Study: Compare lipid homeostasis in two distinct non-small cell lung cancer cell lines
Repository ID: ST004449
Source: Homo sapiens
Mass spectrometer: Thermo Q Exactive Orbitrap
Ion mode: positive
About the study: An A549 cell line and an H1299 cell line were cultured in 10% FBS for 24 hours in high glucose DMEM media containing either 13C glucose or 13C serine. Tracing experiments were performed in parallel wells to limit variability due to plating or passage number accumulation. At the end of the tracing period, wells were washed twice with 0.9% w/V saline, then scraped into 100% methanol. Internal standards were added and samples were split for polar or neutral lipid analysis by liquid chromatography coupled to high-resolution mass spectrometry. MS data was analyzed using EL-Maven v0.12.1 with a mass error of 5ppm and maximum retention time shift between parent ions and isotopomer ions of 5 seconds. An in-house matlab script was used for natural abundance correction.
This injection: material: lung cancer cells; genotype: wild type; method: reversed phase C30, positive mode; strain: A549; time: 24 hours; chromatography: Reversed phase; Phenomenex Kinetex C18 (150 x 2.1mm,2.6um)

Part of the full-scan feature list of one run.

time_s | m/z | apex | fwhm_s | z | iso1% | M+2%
1048 | 1568.1488 | 3.6e5 | 8 | 1 | 115 | 96
1048 | 1554.1767 | 3.3e5 | 10 | 1 | 130 | -
1048 | 1557.1869 | 2.5e5 | 10 | 1 | 111 | -
1049 | 757.6995 | 4.7e5 | 11 | - | - | -
1049 | 770.5103 | 3.0e5 | 14 | - | - | -
1049 | 791.7332 | 2.5e5 | 7 | - | - | -
1049 | 1571.1601 | 2.5e5 | 11 | 1 | 111 | 93
1050 | 823.6352 | 1.2e6 | 12 | 1 | 53 | 55
1050 | 818.6185 | 1.2e6 | 10 | - | - | -
1050 | 816.6130 | 1.1e6 | 9 | - | - | -
1050 | 751.5370 | 9.1e5 | 7 | - | - | -
1050 | 1529.1699 | 4.8e5 | 15 | - | - | -
1050 | 1527.1628 | 4.6e5 | 16 | - | - | -
1050 | 416.3729 | 4.3e5 | 8 | - | - | -
1050 | 699.5371 | 3.7e5 | 8 | - | - | -
1050 | 1593.1553 | 2.9e5 | 4 | - | - | -
1050 | 1533.1845 | 2.8e5 | 14 | - | - | -
1050 | 1579.1845 | 1.9e5 | 6 | - | - | -
1051 | 1540.1285 | 5.3e5 | 8 | 1 | 79 | -
1051 | 830.5662 | 4.9e5 | 9 | 1 | 42 | -
1051 | 756.5489 | 3.7e5 | 7 | - | - | -
1051 | 1547.1573 | 3.2e5 | 18 | - | - | -
1051 | 363.2524 | 1.9e5 | 7 | - | - | -
1051 | 691.5108 | 9.1e5 | 7 | 1 | 32 | 95
1051 | 355.2881 | 1.9e5 | 6 | - | - | -
1052 | 759.6422 | 1.1e6 | 17 | 1 | 56 | -
1052 | 703.5477 | 3.7e5 | 9 | 1 | 53 | -
1052 | 259.1537 | 2.9e5 | 33 | - | - | -
1052 | 297.2420 | 2.7e5 | 4 | - | - | -
1053 | 606.5452 | 1.0e6 | 7 | 1 | 49 | -
1053 | 1476.1399 | 6.2e5 | 18 | - | - | -
1053 | 1468.1128 | 5.2e5 | 8 | 1 | 70 | -
1053 | 1478.1458 | 4.6e5 | 16 | 1 | 119 | -
1053 | 1508.1758 | 4.0e5 | 16 | - | - | -
1053 | 1483.1657 | 3.7e5 | 14 | - | - | -
1053 | 715.6587 | 3.3e5 | 13 | - | - | -
1053 | 697.5302 | 2.1e5 | 3 | - | - | -
1054 | 1044.9266 | 8.0e5 | 8 | 1 | 65 | -
1054 | 1464.1000 | 6.8e5 | 7 | 1 | 67 | 62
1054 | 1490.1118 | 6.6e5 | 8 | 1 | 87 | 61
